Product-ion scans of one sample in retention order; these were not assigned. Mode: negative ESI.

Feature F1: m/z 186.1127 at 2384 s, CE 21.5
|| Ion m/z || abundance ||
|| 186.1127 || 999 ||
|| 125.0959 || 617 ||
|| 158.8921 || 164 ||
|| 142.8968 || 147 ||
|| 99.9244 || 56 ||
|| 169.0862 || 46 ||
|| 115.9193 || 34 ||
|| 125.0204 || 29 ||
|| 53.0075 || 25 ||

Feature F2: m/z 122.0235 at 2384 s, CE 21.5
|| Ion m/z || abundance ||
|| 122.0235 || 999 ||
|| 70.4171 || 804 ||
|| 94.0284 || 273 ||
|| 105.4929 || 123 ||
|| 63.8390 || 106 ||
|| 63.6151 || 99 ||
|| 95.5593 || 97 ||
|| 50.3558 || 91 ||
|| 69.4992 || 90 ||
|| 90.4590 || 86 ||

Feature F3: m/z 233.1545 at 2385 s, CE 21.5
|| Ion m/z || abundance ||
|| 233.1543 || 999 ||
|| 188.9413 || 17 ||
|| 83.0488 || 12 ||
|| 187.9342 || 8 ||
|| 98.0758 || 8 ||

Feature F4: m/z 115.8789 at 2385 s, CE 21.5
|| Ion m/z || abundance ||
|| 99.9244 || 999 ||
|| 69.9447 || 82 ||
|| 69.9490 || 75 ||

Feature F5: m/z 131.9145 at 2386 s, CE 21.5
|| Ion m/z || abundance ||
|| 115.9194 || 999 ||
|| 99.9244 || 59 ||
|| 100.9322 || 58 ||

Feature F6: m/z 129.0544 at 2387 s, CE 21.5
|| Ion m/z || abundance ||
|| 99.9244 || 999 ||
|| 84.9835 || 916 ||
|| 71.0536 || 794 ||
|| 85.0282 || 453 ||
|| 129.0543 || 445 ||
|| 71.0494 || 312 ||
|| 126.0963 || 215 ||
|| 101.0235 || 193 ||
|| 122.0394 || 189 ||
|| 124.8656 || 163 ||

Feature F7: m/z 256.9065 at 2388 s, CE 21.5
|| Ion m/z || abundance ||
|| 198.8638 || 999 ||
|| 99.9245 || 31 ||

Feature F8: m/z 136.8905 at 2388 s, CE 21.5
|| Ion m/z || abundance ||
|| 136.8905 || 999 ||
|| 93.0332 || 126 ||
|| 121.1613 || 18 ||

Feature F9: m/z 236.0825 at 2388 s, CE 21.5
|| Ion m/z || abundance ||
|| 178.0399 || 999 ||
|| 69.9990 || 861 ||
|| 176.0241 || 588 ||
|| 174.0088 || 331 ||
|| 236.0830 || 330 ||
|| 103.9188 || 296 ||
|| 190.9285 || 190 ||
|| 199.8505 || 178 ||
|| 200.8515 || 173 ||
|| 91.9298 || 158 ||

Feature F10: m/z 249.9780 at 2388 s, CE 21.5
|| Ion m/z || abundance ||
|| 71.0157 || 999 ||
|| 103.9187 || 411 ||
|| 204.9797 || 383 ||
|| 222.7888 || 212 ||
|| 205.9883 || 207 ||
|| 97.0114 || 203 ||
|| 111.0060 || 199 ||

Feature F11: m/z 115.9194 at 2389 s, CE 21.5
|| Ion m/z || abundance ||
|| 115.9194 || 999 ||
|| 99.9244 || 113 ||
|| 70.8619 || 12 ||

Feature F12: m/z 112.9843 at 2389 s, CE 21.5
|| Ion m/z || abundance ||
|| 68.9943 || 999 ||
|| 112.9842 || 89 ||

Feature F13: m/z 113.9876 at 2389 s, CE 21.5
|| Ion m/z || abundance ||
|| 97.9299 || 999 ||
|| 68.9943 || 781 ||
|| 69.9976 || 628 ||
|| 70.9474 || 137 ||
|| 70.9513 || 86 ||
|| 113.9879 || 76 ||
|| 58.9677 || 41 ||

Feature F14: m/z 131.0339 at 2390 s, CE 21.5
|| Ion m/z || abundance ||
|| 113.9249 || 999 ||
|| 99.9244 || 322 ||
|| 87.0438 || 165 ||
|| 98.9378 || 81 ||
|| 131.0340 || 68 ||
|| 85.0643 || 60 ||
|| 78.8939 || 39 ||

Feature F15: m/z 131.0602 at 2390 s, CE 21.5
|| Ion m/z || abundance ||
|| 113.9249 || 999 ||
|| 131.0603 || 776 ||
|| 99.9243 || 221 ||
|| 87.0435 || 117 ||
|| 98.9378 || 49 ||
|| 85.0642 || 46 ||

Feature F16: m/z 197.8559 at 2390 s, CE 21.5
|| Ion m/z || abundance ||
|| 197.8558 || 999 ||
|| 99.9246 || 36 ||
|| 109.0273 || 24 ||
|| 72.0755 || 22 ||
|| 120.0894 || 22 ||

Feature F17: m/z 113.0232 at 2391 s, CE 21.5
|| Ion m/z || abundance ||
|| 68.9943 || 999 ||

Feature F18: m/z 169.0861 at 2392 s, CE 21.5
|| Ion m/z || abundance ||
|| 125.0959 || 999 ||
|| 169.0862 || 538 ||
|| 97.0643 || 123 ||
|| 71.0489 || 81 ||

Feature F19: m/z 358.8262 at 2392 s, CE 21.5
|| Ion m/z || abundance ||
|| 199.8503 || 999 ||
|| 231.2312 || 60 ||
|| 310.9942 || 60 ||
|| 212.0733 || 58 ||

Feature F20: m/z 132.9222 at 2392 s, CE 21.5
|| Ion m/z || abundance ||
|| 115.9194 || 999 ||
|| 132.9221 || 200 ||
|| 100.9321 || 96 ||
|| 116.9198 || 43 ||

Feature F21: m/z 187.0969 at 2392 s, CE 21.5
|| Ion m/z || abundance ||
|| 187.0968 || 999 ||
|| 125.0959 || 443 ||
|| 159.8930 || 161 ||
|| 158.8920 || 106 ||
|| 143.8977 || 71 ||
|| 142.8971 || 53 ||
|| 113.9252 || 30 ||
|| 126.0991 || 28 ||
|| 115.9197 || 27 ||
|| 99.9244 || 27 ||

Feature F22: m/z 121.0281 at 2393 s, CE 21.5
|| Ion m/z || abundance ||
|| 121.0282 || 999 ||
|| 94.0281 || 89 ||
|| 100.9247 || 62 ||
|| 55.9959 || 41 ||

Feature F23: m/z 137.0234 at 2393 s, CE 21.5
|| Ion m/z || abundance ||
|| 137.0237 || 999 ||
|| 93.0330 || 930 ||

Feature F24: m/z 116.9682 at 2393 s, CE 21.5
|| Ion m/z || abundance ||
|| 99.9243 || 999 ||
|| 100.9245 || 156 ||

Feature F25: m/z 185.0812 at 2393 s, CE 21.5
|| Ion m/z || abundance ||
|| 156.8936 || 999 ||
|| 141.0910 || 982 ||
|| 140.8989 || 876 ||
|| 185.0819 || 685 ||
|| 125.0960 || 356 ||
|| 99.9244 || 238 ||
|| 116.9280 || 104 ||

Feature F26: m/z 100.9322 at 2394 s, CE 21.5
|| Ion m/z || abundance ||
|| 100.9322 || 999 ||
|| 99.9244 || 234 ||
|| 100.9247 || 206 ||
|| 100.8989 || 7 ||
|| 100.9623 || 5 ||

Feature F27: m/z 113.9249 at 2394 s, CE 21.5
|| Ion m/z || abundance ||
|| 113.9249 || 999 ||
|| 97.9299 || 129 ||
|| 68.9942 || 79 ||
|| 69.9976 || 67 ||
|| 109.1290 || 6 ||
|| 96.9259 || 6 ||

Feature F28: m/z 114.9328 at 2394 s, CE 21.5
|| Ion m/z || abundance ||
|| 114.9327 || 999 ||
|| 99.9243 || 849 ||
|| 97.9299 || 95 ||

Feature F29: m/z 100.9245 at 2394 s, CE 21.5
|| Ion m/z || abundance ||
|| 100.9322 || 999 ||
|| 99.9244 || 303 ||
|| 100.9247 || 240 ||
|| 100.9631 || 6 ||

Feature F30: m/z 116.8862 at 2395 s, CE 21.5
|| Ion m/z || abundance ||
|| 99.9244 || 999 ||
|| 100.9246 || 144 ||
|| 70.9837 || 93 ||
|| 116.8852 || 68 ||

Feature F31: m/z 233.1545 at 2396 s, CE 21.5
|| Ion m/z || abundance ||
|| 233.1543 || 999 ||
|| 188.9419 || 23 ||
|| 83.0487 || 17 ||
|| 71.9104 || 7 ||

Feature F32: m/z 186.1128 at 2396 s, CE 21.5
|| Ion m/z || abundance ||
|| 186.1126 || 999 ||
|| 125.0959 || 600 ||
|| 158.8920 || 216 ||
|| 142.8972 || 183 ||
|| 99.9244 || 38 ||
|| 169.0857 || 34 ||
|| 107.9958 || 31 ||

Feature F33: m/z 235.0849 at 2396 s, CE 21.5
|| Ion m/z || abundance ||
|| 199.8505 || 999 ||
|| 145.0155 || 582 ||
|| 134.8935 || 414 ||
|| 146.9593 || 405 ||
|| 90.9318 || 341 ||
|| 103.9188 || 282 ||
|| 76.9713 || 214 ||
|| 173.0097 || 189 ||
|| 71.0951 || 188 ||
|| 174.0089 || 181 ||

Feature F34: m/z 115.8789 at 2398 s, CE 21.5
|| Ion m/z || abundance ||
|| 99.9243 || 999 ||
|| 70.1601 || 161 ||

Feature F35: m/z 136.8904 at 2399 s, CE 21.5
|| Ion m/z || abundance ||
|| 136.8905 || 999 ||
|| 93.0330 || 104 ||
|| 65.0278 || 11 ||

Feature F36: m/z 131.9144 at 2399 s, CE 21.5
|| Ion m/z || abundance ||
|| 115.9194 || 999 ||
|| 100.9321 || 62 ||
|| 99.9243 || 50 ||

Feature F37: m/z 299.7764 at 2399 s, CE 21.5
|| Ion m/z || abundance ||
|| 299.7766 || 999 ||
|| 199.8502 || 124 ||
|| 198.8557 || 40 ||
|| 79.9959 || 33 ||
|| 238.0059 || 32 ||
|| 204.9986 || 32 ||
|| 245.1335 || 32 ||
|| 193.9911 || 31 ||
|| 198.2447 || 30 ||
|| 72.9449 || 30 ||

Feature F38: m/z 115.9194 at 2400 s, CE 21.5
|| Ion m/z || abundance ||
|| 115.9194 || 999 ||
|| 99.9243 || 115 ||
|| 70.8583 || 12 ||

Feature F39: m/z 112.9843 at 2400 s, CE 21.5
|| Ion m/z || abundance ||
|| 68.9943 || 999 ||
|| 112.9842 || 92 ||

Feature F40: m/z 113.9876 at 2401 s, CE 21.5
|| Ion m/z || abundance ||
|| 97.9298 || 999 ||
|| 68.9943 || 600 ||
|| 69.9976 || 559 ||
|| 113.9876 || 108 ||
|| 73.0615 || 41 ||

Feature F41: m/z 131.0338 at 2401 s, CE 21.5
|| Ion m/z || abundance ||
|| 113.9249 || 999 ||
|| 99.9243 || 234 ||
|| 87.0437 || 152 ||
|| 70.9495 || 103 ||
|| 131.0339 || 90 ||
|| 98.9377 || 72 ||
|| 70.9453 || 63 ||
|| 85.0643 || 30 ||

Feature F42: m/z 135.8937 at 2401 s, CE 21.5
|| Ion m/z || abundance ||
|| 135.8935 || 999 ||
|| 71.1230 || 135 ||
|| 71.1275 || 105 ||
|| 71.1306 || 66 ||
|| 93.0330 || 60 ||
|| 63.6802 || 49 ||
|| 106.5699 || 43 ||
|| 58.1623 || 41 ||
|| 68.3106 || 40 ||
|| 59.6210 || 38 ||

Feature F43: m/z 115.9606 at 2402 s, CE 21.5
|| Ion m/z || abundance ||
|| 99.9243 || 999 ||
|| 70.4549 || 117 ||

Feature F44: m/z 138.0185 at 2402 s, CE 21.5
|| Ion m/z || abundance ||
|| 138.0184 || 999 ||
|| 108.0203 || 129 ||
|| 111.0078 || 63 ||
|| 50.9792 || 41 ||

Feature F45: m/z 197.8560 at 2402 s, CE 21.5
|| Ion m/z || abundance ||
|| 197.8559 || 999 ||
|| 69.5181 || 316 ||
|| 97.9298 || 29 ||
|| 97.2679 || 27 ||
|| 110.9415 || 24 ||
|| 170.6707 || 20 ||
|| 73.7769 || 17 ||
|| 122.7694 || 17 ||

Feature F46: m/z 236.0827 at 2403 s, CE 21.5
|| Ion m/z || abundance ||
|| 178.0401 || 999 ||
|| 176.0245 || 918 ||
|| 91.9301 || 355 ||
|| 103.9188 || 302 ||
|| 236.0841 || 196 ||
|| 174.0081 || 194 ||
|| 87.9238 || 174 ||
|| 200.8499 || 140 ||
|| 166.8737 || 137 ||
|| 151.9363 || 124 ||

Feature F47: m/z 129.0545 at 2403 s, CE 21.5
|| Ion m/z || abundance ||
|| 99.9242 || 999 ||
|| 84.9837 || 797 ||
|| 85.0280 || 294 ||
|| 129.0545 || 246 ||
|| 84.9371 || 221 ||
|| 82.0242 || 139 ||
|| 101.0230 || 139 ||

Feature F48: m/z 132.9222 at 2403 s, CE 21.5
|| Ion m/z || abundance ||
|| 115.9194 || 999 ||
|| 132.9222 || 171 ||
|| 100.9322 || 90 ||
|| 116.9196 || 38 ||

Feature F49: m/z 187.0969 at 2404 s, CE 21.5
|| Ion m/z || abundance ||
|| 187.0970 || 999 ||
|| 125.0959 || 491 ||
|| 159.8930 || 240 ||
|| 158.8921 || 164 ||
|| 143.8978 || 142 ||
|| 142.8973 || 75 ||
|| 126.0992 || 45 ||
|| 99.9246 || 44 ||
|| 143.1063 || 29 ||
|| 113.9252 || 29 ||

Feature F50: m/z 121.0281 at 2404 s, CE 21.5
|| Ion m/z || abundance ||
|| 121.0283 || 999 ||
|| 94.0285 || 115 ||
|| 58.9863 || 44 ||

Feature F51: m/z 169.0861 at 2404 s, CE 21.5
|| Ion m/z || abundance ||
|| 125.0958 || 999 ||
|| 169.0864 || 473 ||
|| 125.0588 || 87 ||
|| 128.9311 || 73 ||
|| 52.9047 || 70 ||

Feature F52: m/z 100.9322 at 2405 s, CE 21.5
|| Ion m/z || abundance ||
|| 100.9322 || 999 ||
|| 99.9244 || 237 ||
|| 100.9247 || 206 ||

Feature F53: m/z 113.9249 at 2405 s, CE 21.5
|| Ion m/z || abundance ||
|| 113.9249 || 999 ||
|| 97.9298 || 132 ||
|| 68.9943 || 87 ||
|| 69.9976 || 76 ||

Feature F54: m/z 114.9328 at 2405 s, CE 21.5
|| Ion m/z || abundance ||
|| 114.9328 || 999 ||
|| 99.9244 || 938 ||
|| 97.9300 || 97 ||
|| 68.9942 || 35 ||

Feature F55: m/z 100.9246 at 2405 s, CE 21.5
|| Ion m/z || abundance ||
|| 100.9247 || 999 ||
|| 83.9293 || 27 ||

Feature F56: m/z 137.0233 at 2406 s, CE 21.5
|| Ion m/z || abundance ||
|| 93.0333 || 999 ||
|| 137.0232 || 872 ||
|| 70.3550 || 677 ||
|| 70.3592 || 278 ||
|| 57.2526 || 122 ||
|| 121.4690 || 122 ||
|| 67.2605 || 115 ||
|| 62.1138 || 112 ||

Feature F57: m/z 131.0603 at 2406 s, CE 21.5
|| Ion m/z || abundance ||
|| 113.9249 || 999 ||
|| 131.0604 || 812 ||
|| 99.9244 || 229 ||
|| 87.0436 || 141 ||
|| 98.9380 || 61 ||
|| 85.0643 || 47 ||
|| 85.0285 || 41 ||

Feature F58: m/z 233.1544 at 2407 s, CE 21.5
|| Ion m/z || abundance ||
|| 233.1543 || 999 ||
|| 83.8932 || 7 ||

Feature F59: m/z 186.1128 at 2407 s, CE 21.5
|| Ion m/z || abundance ||
|| 186.1128 || 999 ||
|| 125.0959 || 588 ||
|| 69.9996 || 325 ||
|| 158.8917 || 180 ||
|| 142.8969 || 82 ||
|| 99.9247 || 46 ||
|| 53.8991 || 38 ||

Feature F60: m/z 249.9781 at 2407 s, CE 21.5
|| Ion m/z || abundance ||
|| 71.0161 || 999 ||
|| 103.9192 || 576 ||
|| 204.9795 || 575 ||
|| 116.1241 || 242 ||
|| 172.2249 || 232 ||

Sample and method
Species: Solanum lycopersicum
Instrument: Thermo Q Exactive Plus Orbitrap
This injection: strain: Moneymaker; material: roots; method: C30 reversed phase, negative mode; treatment: control (no waterlogging); extract: isopropanol/chloroform/methanol lipid extraction; chromatography: Reversed phase; Thermo Accucore C30 (150 x 2.1mm,2.6um)
Dataset: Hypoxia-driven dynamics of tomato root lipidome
